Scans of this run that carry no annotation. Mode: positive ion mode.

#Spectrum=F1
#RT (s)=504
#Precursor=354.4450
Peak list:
mz 126.0354 intens 11
mz 144.1002 intens 19
mz 155.1166 intens 7
mz 156.0980 intens 8
mz 185.1497 intens 5
mz 199.1581 intens 8
mz 211.1472 intens 54
mz 212.1756 intens 10
mz 227.1951 intens 5
mz 237.1405 intens 6
mz 249.1550 intens 7
mz 251.2159 intens 22
mz 253.1855 intens 9
mz 259.2560 intens 5
mz 261.1098 intens 7
mz 277.1713 intens 21
mz 279.1703 intens 23
mz 280.1617 intens 13
mz 281.1271 intens 15
mz 292.1746 intens 9
mz 294.2272 intens 10
mz 295.1339 intens 14
mz 296.1426 intens 9
mz 305.1035 intens 16
mz 306.1051 intens 9
mz 308.1522 intens 11
mz 310.1696 intens 7
mz 311.2194 intens 14
mz 318.1620 intens 12
mz 319.1810 intens 9
mz 323.1502 intens 7
mz 324.1649 intens 100
mz 325.1829 intens 19
mz 335.2078 intens 5
mz 336.1690 intens 94
mz 337.1351 intens 30
//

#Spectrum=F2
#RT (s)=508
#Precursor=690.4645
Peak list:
mz 372.0487 intens 7
mz 373.0584 intens 19
mz 374.0980 intens 8
mz 602.0754 intens 9
mz 628.1495 intens 6
mz 636.1351 intens 5
mz 645.4014 intens 8
mz 646.3546 intens 6
mz 654.1216 intens 27
mz 655.1186 intens 10
mz 670.1581 intens 5
mz 671.2712 intens 10
mz 672.1354 intens 100
mz 673.1277 intens 41
mz 674.1147 intens 10
//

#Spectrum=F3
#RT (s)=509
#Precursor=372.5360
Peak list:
mz 184.0955 intens 21
mz 281.1236 intens 7
mz 285.1799 intens 9
mz 324.1754 intens 7
mz 328.2308 intens 20
mz 329.1978 intens 5
mz 336.1659 intens 24
mz 337.1497 intens 7
mz 344.1526 intens 10
mz 354.1746 intens 100
mz 355.1867 intens 27
//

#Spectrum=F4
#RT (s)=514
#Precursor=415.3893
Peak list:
mz 119.1265 intens 100
mz 120.1152 intens 12
mz 127.0593 intens 9
mz 133.0726 intens 17
mz 151.0303 intens 4
mz 247.0797 intens 6
mz 277.0402 intens 13
mz 279.0950 intens 8
mz 295.0555 intens 32
mz 296.0831 intens 4
mz 397.1554 intens 13
//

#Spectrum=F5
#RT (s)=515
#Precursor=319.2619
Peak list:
mz 187.1389 intens 5
mz 217.0864 intens 8
mz 231.0388 intens 36
mz 249.0615 intens 10
mz 255.1301 intens 5
mz 257.1273 intens 9
mz 265.1094 intens 5
mz 267.0481 intens 20
mz 283.1117 intens 82
mz 284.0978 intens 11
mz 301.1003 intens 100
mz 302.0848 intens 11
//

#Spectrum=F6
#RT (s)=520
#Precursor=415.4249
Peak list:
mz 119.1238 intens 100
mz 120.1263 intens 8
mz 127.0570 intens 8
mz 133.0620 intens 10
mz 246.9914 intens 7
mz 277.1602 intens 8
mz 279.0648 intens 8
mz 295.0894 intens 29
mz 342.1622 intens 4
mz 396.2415 intens 6
mz 397.1462 intens 18
//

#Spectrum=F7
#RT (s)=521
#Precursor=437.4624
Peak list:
mz 168.8993 intens 4
mz 173.0619 intens 14
mz 198.0863 intens 5
mz 223.0260 intens 11
mz 224.1591 intens 5
mz 227.1119 intens 5
mz 237.1521 intens 6
mz 239.1187 intens 4
mz 265.0723 intens 4
mz 303.0818 intens 100
mz 304.0975 intens 18
mz 353.1155 intens 5
mz 354.2182 intens 5
mz 372.9080 intens 9
mz 373.9868 intens 5
mz 375.8798 intens 7
mz 377.1046 intens 7
mz 378.1664 intens 25
mz 381.3445 intens 12
mz 382.2067 intens 6
mz 383.7405 intens 7
mz 385.1831 intens 4
mz 391.0578 intens 6
mz 404.1157 intens 6
mz 405.2098 intens 5
mz 408.0220 intens 4
mz 409.1852 intens 6
mz 417.9711 intens 31
mz 418.3109 intens 4
mz 419.0551 intens 12
mz 419.4592 intens 12
mz 420.1197 intens 10
mz 421.0382 intens 5
mz 423.8970 intens 5
mz 430.3348 intens 5
mz 435.7690 intens 7
//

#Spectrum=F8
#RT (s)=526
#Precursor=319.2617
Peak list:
mz 187.0820 intens 5
mz 205.0482 intens 4
mz 217.0918 intens 8
mz 231.0810 intens 32
mz 232.0605 intens 5
mz 249.0669 intens 14
mz 255.1656 intens 5
mz 257.1036 intens 10
mz 265.1390 intens 10
mz 267.0651 intens 20
mz 283.1271 intens 91
mz 284.1215 intens 15
mz 299.0989 intens 6
mz 301.1046 intens 100
mz 302.1524 intens 19
//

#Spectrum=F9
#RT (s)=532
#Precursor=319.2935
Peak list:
mz 187.0714 intens 6
mz 203.0681 intens 5
mz 217.0742 intens 8
mz 231.0545 intens 37
mz 249.0752 intens 12
mz 255.1170 intens 5
mz 257.1320 intens 13
mz 265.1182 intens 8
mz 267.0572 intens 15
mz 283.0897 intens 87
mz 284.1069 intens 23
mz 299.0955 intens 8
mz 300.2689 intens 11
mz 301.1110 intens 100
mz 302.1242 intens 15
//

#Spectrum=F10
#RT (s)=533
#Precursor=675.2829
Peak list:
mz 357.1060 intens 4
mz 507.3353 intens 9
mz 508.2823 intens 26
mz 528.3318 intens 9
mz 529.3469 intens 4
mz 585.2592 intens 23
mz 586.4037 intens 9
mz 587.3405 intens 5
mz 593.2886 intens 4
mz 613.2843 intens 14
mz 614.4222 intens 8
mz 629.3915 intens 21
mz 630.3734 intens 8
mz 631.3141 intens 100
mz 632.2458 intens 31
mz 633.2758 intens 6
mz 639.2305 intens 9
mz 647.3489 intens 15
mz 648.3625 intens 7
mz 655.2440 intens 10
mz 656.2242 intens 7
mz 657.3314 intens 76
mz 658.3771 intens 23
mz 659.2681 intens 8
//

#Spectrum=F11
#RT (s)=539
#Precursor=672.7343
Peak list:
mz 319.1490 intens 8
mz 359.2876 intens 6
mz 419.2671 intens 46
mz 420.2649 intens 11
mz 447.3452 intens 8
mz 465.3103 intens 5
mz 484.2668 intens 7
mz 507.3070 intens 100
mz 508.2874 intens 29
mz 525.2745 intens 7
mz 548.3029 intens 5
mz 566.3136 intens 8
mz 584.3166 intens 21
mz 585.2748 intens 6
mz 592.3397 intens 5
mz 636.2732 intens 4
mz 654.3267 intens 10
//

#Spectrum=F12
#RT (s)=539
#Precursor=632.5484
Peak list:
mz 283.1754 intens 9
mz 290.1500 intens 36
mz 325.2067 intens 9
mz 328.2184 intens 8
mz 330.1655 intens 9
mz 343.2640 intens 16
mz 348.1640 intens 9
mz 361.2647 intens 7
mz 362.1722 intens 8
mz 370.1933 intens 15
mz 372.2368 intens 7
mz 379.2266 intens 12
mz 388.2165 intens 12
mz 390.1659 intens 9
mz 408.2081 intens 9
mz 426.2266 intens 23
mz 444.2565 intens 27
mz 446.2821 intens 24
mz 462.2448 intens 35
mz 463.3368 intens 7
mz 464.2607 intens 9
mz 474.3060 intens 7
mz 482.3050 intens 11
mz 490.3345 intens 25
mz 491.3170 intens 8
mz 500.3001 intens 19
mz 508.2601 intens 40
mz 509.3152 intens 10
mz 526.2921 intens 100
mz 527.3057 intens 22
mz 544.2788 intens 83
mz 545.2355 intens 11
mz 588.2704 intens 10
mz 596.2750 intens 17
mz 614.3111 intens 44
mz 615.2524 intens 11
//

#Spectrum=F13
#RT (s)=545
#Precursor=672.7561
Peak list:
mz 319.1854 intens 8
mz 359.2969 intens 4
mz 419.2546 intens 46
mz 420.2620 intens 13
mz 421.3090 intens 4
mz 447.3060 intens 4
mz 465.2921 intens 5
mz 466.3091 intens 6
mz 484.2281 intens 7
mz 489.2888 intens 4
mz 507.3066 intens 100
mz 508.3049 intens 24
mz 525.2948 intens 5
mz 548.2295 intens 5
mz 584.3022 intens 17
mz 592.3821 intens 7
mz 625.1538 intens 4
mz 631.3198 intens 7
mz 636.2160 intens 5
mz 637.3535 intens 4
mz 653.1937 intens 4
mz 654.3214 intens 10
mz 655.3163 intens 8
mz 657.3621 intens 6
//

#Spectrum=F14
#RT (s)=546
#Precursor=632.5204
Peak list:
mz 290.0850 intens 40
mz 354.1624 intens 14
mz 379.2191 intens 16
mz 388.2462 intens 16
mz 406.2193 intens 14
mz 423.2755 intens 14
mz 426.2087 intens 18
mz 435.2050 intens 13
mz 444.2535 intens 26
mz 446.2656 intens 13
mz 462.0435 intens 14
mz 462.2466 intens 14
mz 483.2498 intens 15
mz 490.3592 intens 33
mz 500.3989 intens 23
mz 508.2179 intens 29
mz 508.4149 intens 13
mz 509.3248 intens 16
mz 526.3081 intens 84
mz 527.2708 intens 26
mz 528.3334 intens 14
mz 544.3138 intens 82
mz 545.3247 intens 13
mz 547.0995 intens 20
mz 548.1155 intens 12
mz 568.2057 intens 11
mz 577.2755 intens 12
mz 579.2485 intens 19
mz 595.2642 intens 50
mz 596.2726 intens 25
mz 597.2476 intens 28
mz 598.3127 intens 15
mz 603.3140 intens 15
mz 613.1883 intens 96
mz 614.2858 intens 100
mz 615.1419 intens 50
//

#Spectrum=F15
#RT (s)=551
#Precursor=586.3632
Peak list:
mz 249.1195 intens 5
mz 265.1175 intens 8
mz 267.1519 intens 100
mz 268.1116 intens 16
mz 319.1985 intens 8
mz 335.2661 intens 6
mz 371.2712 intens 37
mz 372.2359 intens 9
mz 389.2408 intens 86
mz 390.2479 intens 20
mz 549.2346 intens 6
mz 551.1881 intens 10
mz 566.2289 intens 5
mz 567.2163 intens 22
mz 568.1969 intens 7
mz 569.2205 intens 22
//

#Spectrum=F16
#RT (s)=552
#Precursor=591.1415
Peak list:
mz 181.0777 intens 7
mz 203.0083 intens 24
mz 209.1174 intens 10
mz 229.0061 intens 5
mz 257.0064 intens 6
mz 268.0640 intens 6
mz 294.1589 intens 7
mz 295.2308 intens 5
mz 319.1330 intens 4
mz 322.1702 intens 68
mz 323.1821 intens 21
mz 323.9478 intens 5
mz 373.1971 intens 5
mz 374.1764 intens 4
mz 381.2524 intens 16
mz 382.2311 intens 5
mz 392.2075 intens 4
mz 393.2252 intens 100
mz 394.2098 intens 29
mz 476.2476 intens 5
mz 506.2795 intens 56
mz 507.0561 intens 5
mz 507.2578 intens 12
mz 545.2393 intens 6
mz 553.1951 intens 12
mz 555.1770 intens 9
mz 555.4497 intens 5
mz 556.2151 intens 4
mz 557.2823 intens 5
mz 561.2771 intens 4
mz 571.2125 intens 20
mz 572.1299 intens 16
mz 573.2257 intens 32
mz 574.1292 intens 9
mz 575.1771 intens 11
//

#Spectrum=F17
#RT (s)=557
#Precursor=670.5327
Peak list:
mz 333.2408 intens 13
mz 335.2009 intens 8
mz 339.0979 intens 6
mz 357.1156 intens 12
mz 358.2028 intens 7
mz 359.1478 intens 11
mz 419.2788 intens 35
mz 421.2814 intens 16
mz 482.4156 intens 21
mz 483.4029 intens 23
mz 484.2964 intens 9
mz 500.4820 intens 12
mz 501.4082 intens 19
mz 505.2799 intens 27
mz 506.2696 intens 11
mz 507.3221 intens 50
mz 536.3065 intens 7
mz 563.2263 intens 15
mz 566.3030 intens 7
mz 581.1986 intens 27
mz 582.1920 intens 9
mz 584.2982 intens 10
mz 589.2488 intens 7
mz 592.3951 intens 5
mz 615.1829 intens 7
mz 625.3157 intens 8
mz 632.1963 intens 13
mz 633.2023 intens 27
mz 634.2074 intens 16
mz 635.1812 intens 16
mz 636.3500 intens 7
mz 650.2127 intens 21
mz 651.2943 intens 100
mz 652.2582 intens 35
mz 653.2684 intens 34
mz 654.2749 intens 20
//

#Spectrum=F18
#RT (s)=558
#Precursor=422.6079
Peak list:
mz 161.1234 intens 5
mz 174.0681 intens 24
mz 203.1901 intens 44
mz 204.1484 intens 6
mz 231.1952 intens 4
mz 249.1443 intens 8
mz 390.1779 intens 100
mz 391.1706 intens 18
mz 404.1751 intens 37
mz 405.1979 intens 13
//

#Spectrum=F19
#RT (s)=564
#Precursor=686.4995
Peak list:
mz 319.2294 intens 11
mz 349.1657 intens 9
mz 359.2516 intens 5
mz 375.2841 intens 4
mz 401.3024 intens 4
mz 419.3022 intens 53
mz 420.3064 intens 14
mz 461.3578 intens 6
mz 479.3118 intens 9
mz 484.2629 intens 6
mz 521.3536 intens 100
mz 522.3195 intens 30
mz 523.3512 intens 5
mz 539.3002 intens 9
mz 566.2827 intens 6
mz 584.2704 intens 19
mz 585.3275 intens 7
mz 606.3579 intens 7
mz 649.1955 intens 10
mz 650.2908 intens 12
mz 667.2278 intens 24
mz 668.3505 intens 15
mz 669.3387 intens 6
//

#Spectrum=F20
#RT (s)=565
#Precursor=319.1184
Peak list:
mz 187.0764 intens 6
mz 205.0760 intens 9
mz 217.0901 intens 7
mz 231.0403 intens 38
mz 249.0567 intens 16
mz 255.0923 intens 5
mz 257.1297 intens 10
mz 265.0834 intens 11
mz 267.0690 intens 19
mz 283.1439 intens 86
mz 284.0985 intens 16
mz 299.1018 intens 13
mz 301.1144 intens 100
mz 302.0936 intens 15
//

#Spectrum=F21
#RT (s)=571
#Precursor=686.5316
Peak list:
mz 319.2150 intens 15
mz 320.1820 intens 7
mz 349.0256 intens 7
mz 377.2803 intens 6
mz 419.2711 intens 40
mz 420.2625 intens 12
mz 433.3148 intens 27
mz 434.3422 intens 6
mz 435.2790 intens 6
mz 461.3063 intens 7
mz 479.3248 intens 9
mz 484.3202 intens 6
mz 499.0765 intens 6
mz 501.0781 intens 10
mz 519.1554 intens 9
mz 521.3310 intens 100
mz 522.3171 intens 26
mz 539.1982 intens 13
mz 545.1840 intens 8
mz 553.2049 intens 10
mz 566.2144 intens 6
mz 584.2671 intens 12
mz 585.1829 intens 8
mz 599.1101 intens 6
mz 605.3113 intens 10
mz 606.3967 intens 13
mz 649.1720 intens 17
mz 650.3724 intens 10
mz 651.1310 intens 17
mz 652.2626 intens 10
mz 666.3281 intens 8
mz 667.1919 intens 58
mz 668.2118 intens 29
mz 668.4285 intens 16
mz 669.2004 intens 23
mz 670.3979 intens 12
//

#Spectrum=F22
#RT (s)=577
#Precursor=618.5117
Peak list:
mz 201.0419 intens 7
mz 322.1100 intens 6
mz 401.1326 intens 9
mz 421.1804 intens 14
mz 511.1579 intens 4
mz 529.1874 intens 20
mz 530.1353 intens 5
mz 583.1848 intens 6
mz 601.2135 intens 100
mz 602.2273 intens 24
mz 603.2483 intens 6
//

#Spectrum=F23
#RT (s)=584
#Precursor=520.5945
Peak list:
mz 184.0564 intens 42
mz 502.3284 intens 100
mz 503.2954 intens 29
mz 504.3378 intens 4
//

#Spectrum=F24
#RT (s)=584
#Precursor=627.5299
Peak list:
mz 265.1635 intens 4
mz 273.0736 intens 4
mz 283.0865 intens 23
mz 291.0943 intens 17
mz 301.0766 intens 27
mz 313.0999 intens 7
mz 319.1000 intens 12
mz 331.0323 intens 11
mz 375.2951 intens 100
mz 376.2654 intens 23
mz 495.1984 intens 7
mz 531.1564 intens 7
mz 557.2417 intens 5
mz 573.2447 intens 12
mz 574.2103 intens 5
mz 575.2493 intens 11
mz 591.2139 intens 45
mz 592.1792 intens 14
mz 593.2313 intens 9
mz 607.9576 intens 6
mz 608.3014 intens 6
mz 609.2042 intens 100
mz 610.1855 intens 14
mz 610.3552 intens 5
mz 611.2418 intens 17
//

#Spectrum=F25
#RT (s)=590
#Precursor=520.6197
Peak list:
mz 184.0470 intens 49
mz 356.3395 intens 10
mz 377.0814 intens 7
mz 457.1998 intens 5
mz 475.2717 intens 6
mz 501.1890 intens 37
mz 502.3067 intens 100
mz 503.2505 intens 40
mz 504.3179 intens 14
//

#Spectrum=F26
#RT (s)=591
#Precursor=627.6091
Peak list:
mz 283.0807 intens 6
mz 301.1167 intens 17
mz 319.0958 intens 5
mz 331.1172 intens 6
mz 332.1166 intens 22
mz 334.1448 intens 64
mz 335.1302 intens 10
mz 348.2026 intens 9
mz 349.1109 intens 28
mz 350.1053 intens 33
mz 351.1929 intens 7
mz 375.3532 intens 16
mz 403.1551 intens 7
mz 412.3826 intens 6
mz 419.2779 intens 5
mz 456.2241 intens 18
mz 465.2334 intens 5
mz 477.1734 intens 7
mz 495.2645 intens 11
mz 513.2662 intens 11
mz 514.1156 intens 6
mz 547.3079 intens 9
mz 555.2389 intens 12
mz 573.2822 intens 27
mz 574.2267 intens 14
mz 589.3461 intens 5
mz 590.2490 intens 14
mz 591.2131 intens 46
mz 591.3881 intens 7
mz 592.2479 intens 18
mz 593.3103 intens 8
mz 607.2537 intens 20
mz 608.2443 intens 25
mz 609.2561 intens 100
mz 610.2982 intens 65
mz 611.2121 intens 20
//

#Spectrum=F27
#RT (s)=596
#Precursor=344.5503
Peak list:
mz 102.1373 intens 57
mz 120.1368 intens 100
mz 170.1469 intens 4
mz 187.9552 intens 5
mz 213.2719 intens 6
mz 240.2159 intens 6
mz 266.1849 intens 5
mz 268.2880 intens 7
mz 285.1781 intens 4
mz 300.3681 intens 97
mz 301.2209 intens 10
mz 325.0398 intens 9
//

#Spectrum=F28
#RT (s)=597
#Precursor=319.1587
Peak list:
mz 187.0862 intens 6
mz 205.0155 intens 5
mz 217.1075 intens 7
mz 231.0246 intens 39
mz 232.0562 intens 6
mz 249.0233 intens 14
mz 255.1156 intens 5
mz 257.1694 intens 12
mz 265.1384 intens 8
mz 267.0418 intens 18
mz 283.0890 intens 81
mz 284.1537 intens 12
mz 299.0746 intens 13
mz 301.1094 intens 100
mz 302.0835 intens 10
//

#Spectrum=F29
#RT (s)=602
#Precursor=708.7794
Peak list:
mz 277.2060 intens 19
mz 299.1969 intens 5
mz 321.1940 intens 9
mz 579.2859 intens 6
mz 603.2977 intens 6
mz 690.8915 intens 7
mz 691.3471 intens 100
mz 692.3177 intens 23
//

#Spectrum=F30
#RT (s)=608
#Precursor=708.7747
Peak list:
mz 220.1781 intens 6
mz 277.1879 intens 16
mz 317.1529 intens 7
mz 321.1355 intens 6
mz 349.0764 intens 24
mz 350.1428 intens 34
mz 351.0803 intens 18
mz 373.2998 intens 6
mz 383.1618 intens 6
mz 412.2379 intens 9
mz 413.1399 intens 19
mz 414.0919 intens 11
mz 416.0642 intens 14
mz 461.9955 intens 6
mz 515.2692 intens 7
mz 517.2386 intens 6
mz 535.0834 intens 8
mz 536.1533 intens 17
mz 537.1564 intens 6
mz 547.1914 intens 6
mz 567.2628 intens 6
mz 568.2108 intens 9
mz 579.0781 intens 8
mz 659.2339 intens 6
mz 660.2958 intens 8
mz 662.2774 intens 8
mz 664.2917 intens 6
mz 672.1074 intens 12
mz 677.2832 intens 49
mz 678.2798 intens 100
mz 679.2733 intens 27
mz 680.2915 intens 36
mz 689.2999 intens 30
mz 690.3547 intens 41
mz 691.3023 intens 99
mz 692.3106 intens 33
//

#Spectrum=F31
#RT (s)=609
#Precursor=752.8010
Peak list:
mz 221.1027 intens 4
mz 277.1952 intens 18
mz 341.2212 intens 6
mz 439.1125 intens 5
mz 457.1380 intens 14
mz 458.4366 intens 5
mz 479.2551 intens 6
mz 535.2395 intens 4
mz 579.3107 intens 4
mz 597.2816 intens 5
mz 613.0249 intens 5
mz 613.2090 intens 5
mz 614.0967 intens 14
mz 615.0704 intens 4
mz 623.1848 intens 6
mz 651.2361 intens 5
mz 676.0186 intens 5
mz 689.2684 intens 6
mz 691.2516 intens 5
mz 691.8564 intens 4
mz 706.2820 intens 8
mz 707.3069 intens 10
mz 715.1735 intens 4
mz 715.4171 intens 5
mz 716.2390 intens 10
mz 717.2180 intens 6
mz 718.3146 intens 5
mz 721.2446 intens 6
mz 732.5230 intens 14
mz 733.0633 intens 5
mz 733.3635 intens 18
mz 734.1200 intens 14
mz 734.3541 intens 5
mz 734.5574 intens 5
mz 735.3595 intens 100
mz 736.3305 intens 18
//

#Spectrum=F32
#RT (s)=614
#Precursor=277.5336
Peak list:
mz 105.1143 intens 14
mz 107.1420 intens 23
mz 111.0420 intens 11
mz 117.0916 intens 22
mz 119.1288 intens 19
mz 121.0608 intens 21
mz 131.1178 intens 14
mz 133.1159 intens 19
mz 135.1552 intens 42
mz 143.1435 intens 16
mz 147.1082 intens 52
mz 149.1421 intens 48
mz 151.1505 intens 18
mz 155.0978 intens 13
mz 159.1776 intens 24
mz 161.1740 intens 64
mz 163.1802 intens 22
mz 165.1154 intens 73
mz 171.1305 intens 37
mz 173.1946 intens 18
mz 175.1447 intens 43
mz 177.1208 intens 16
mz 179.1208 intens 51
mz 185.0811 intens 32
mz 189.1866 intens 15
mz 193.0884 intens 13
mz 199.1110 intens 27
mz 207.1151 intens 31
mz 217.1987 intens 24
mz 221.0729 intens 21
mz 231.1905 intens 49
mz 232.2569 intens 11
mz 235.1959 intens 15
mz 241.1739 intens 86
mz 259.2175 intens 100
mz 260.1732 intens 15
//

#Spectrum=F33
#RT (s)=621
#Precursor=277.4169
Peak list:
mz 107.1337 intens 36
mz 109.1244 intens 21
mz 113.0968 intens 13
mz 119.1040 intens 17
mz 121.1318 intens 33
mz 123.0531 intens 12
mz 133.1288 intens 31
mz 135.1622 intens 37
mz 143.1756 intens 17
mz 145.1145 intens 25
mz 147.1289 intens 41
mz 149.0629 intens 80
mz 157.0751 intens 16
mz 159.1362 intens 14
mz 161.1008 intens 44
mz 163.1542 intens 56
mz 165.1040 intens 45
mz 171.0727 intens 10
mz 173.0844 intens 22
mz 175.2286 intens 11
mz 177.0498 intens 13
mz 179.1537 intens 33
mz 185.1398 intens 31
mz 189.1438 intens 16
mz 191.0680 intens 12
mz 199.0470 intens 21
mz 201.0937 intens 11
mz 204.9785 intens 10
mz 207.1330 intens 12
mz 217.1601 intens 36
mz 221.0931 intens 40
mz 231.2008 intens 37
mz 235.1050 intens 12
mz 241.1353 intens 47
mz 247.2852 intens 21
mz 259.1604 intens 100
//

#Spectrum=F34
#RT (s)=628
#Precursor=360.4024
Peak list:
mz 102.1373 intens 7
mz 134.1402 intens 14
mz 161.1145 intens 5
mz 170.1596 intens 5
mz 175.1344 intens 15
mz 189.1314 intens 5
mz 213.2457 intens 6
mz 300.3023 intens 14
mz 314.3462 intens 9
mz 324.2913 intens 10
mz 325.3162 intens 4
mz 332.1993 intens 34
mz 340.2378 intens 12
mz 341.1950 intens 8
mz 342.1962 intens 100
mz 343.1676 intens 14
//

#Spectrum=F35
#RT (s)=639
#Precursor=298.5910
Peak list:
mz 124.9293 intens 5
mz 135.1167 intens 10
mz 153.1157 intens 5
mz 163.1025 intens 5
mz 205.0535 intens 5
mz 209.0591 intens 7
mz 243.2092 intens 10
mz 261.2119 intens 9
mz 262.1310 intens 6
mz 278.1176 intens 8
mz 279.2011 intens 100
mz 280.2056 intens 25
//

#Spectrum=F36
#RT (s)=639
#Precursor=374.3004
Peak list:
mz 144.0905 intens 5
mz 170.1371 intens 8
mz 175.1607 intens 14
mz 177.1467 intens 5
mz 200.1051 intens 10
mz 205.1982 intens 4
mz 346.2210 intens 28
mz 347.2078 intens 6
mz 356.2069 intens 100
mz 357.2109 intens 28
//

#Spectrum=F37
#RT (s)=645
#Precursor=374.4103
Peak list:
mz 144.0724 intens 5
mz 170.0534 intens 5
mz 175.1611 intens 17
mz 177.1782 intens 6
mz 184.0775 intens 5
mz 200.0491 intens 7
mz 346.2136 intens 32
mz 347.1977 intens 6
mz 356.1986 intens 100
mz 357.2072 intens 24
//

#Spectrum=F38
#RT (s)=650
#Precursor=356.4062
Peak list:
mz 126.0828 intens 9
mz 142.0680 intens 10
mz 143.0625 intens 7
mz 144.1108 intens 27
mz 156.0330 intens 20
mz 157.0998 intens 9
mz 170.0917 intens 15
mz 171.1693 intens 17
mz 173.1316 intens 18
mz 184.0742 intens 21
mz 187.1137 intens 13
mz 212.0789 intens 7
mz 213.1742 intens 55
mz 214.0239 intens 9
mz 214.2133 intens 10
mz 225.1613 intens 11
mz 248.1376 intens 11
mz 253.0118 intens 8
mz 255.0853 intens 10
mz 256.1454 intens 8
mz 260.1004 intens 12
mz 262.1791 intens 8
mz 263.0429 intens 7
mz 281.1357 intens 16
mz 286.1969 intens 13
mz 287.1545 intens 10
mz 288.1447 intens 24
mz 300.1235 intens 27
mz 301.1997 intens 9
mz 302.1869 intens 100
mz 303.1253 intens 23
mz 314.0765 intens 49
mz 315.1393 intens 19
mz 326.2141 intens 29
mz 327.2499 intens 19
mz 338.1482 intens 15
//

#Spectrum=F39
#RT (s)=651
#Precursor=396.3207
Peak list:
mz 166.0332 intens 5
mz 191.9761 intens 8
mz 209.9867 intens 100
mz 210.9965 intens 5
mz 234.0189 intens 5
mz 262.0313 intens 4
mz 316.1025 intens 6
mz 366.1422 intens 51
mz 367.1997 intens 13
mz 378.1956 intens 18
mz 379.1493 intens 5
//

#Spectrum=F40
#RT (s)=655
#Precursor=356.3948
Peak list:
mz 126.1157 intens 10
mz 142.0901 intens 18
mz 144.0897 intens 32
mz 145.0497 intens 10
mz 156.1117 intens 21
mz 157.1407 intens 15
mz 169.1315 intens 10
mz 170.1231 intens 19
mz 173.1222 intens 20
mz 184.0761 intens 21
mz 187.2000 intens 15
mz 211.1931 intens 13
mz 213.1321 intens 41
mz 214.2043 intens 18
mz 227.1679 intens 13
mz 228.1758 intens 13
mz 239.1353 intens 13
mz 246.0446 intens 17
mz 248.0678 intens 23
mz 253.1553 intens 13
mz 260.0722 intens 16
mz 262.1267 intens 16
mz 263.1338 intens 23
mz 281.1711 intens 21
mz 282.2039 intens 10
mz 286.1391 intens 19
mz 288.1195 intens 13
mz 300.0748 intens 37
mz 301.1095 intens 14
mz 302.1558 intens 100
mz 303.1526 intens 39
mz 314.1376 intens 95
mz 315.1356 intens 35
mz 326.1553 intens 21
mz 327.1637 intens 20
mz 338.1741 intens 34
//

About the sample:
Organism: Fungi
MS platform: amaZon X
Preparation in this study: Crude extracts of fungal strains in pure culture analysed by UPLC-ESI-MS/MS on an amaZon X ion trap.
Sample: setting: root endosphere isolate; method: UPLC-ESI-MS/MS, amaZon X; material: crude extract of pure fungal culture
Study: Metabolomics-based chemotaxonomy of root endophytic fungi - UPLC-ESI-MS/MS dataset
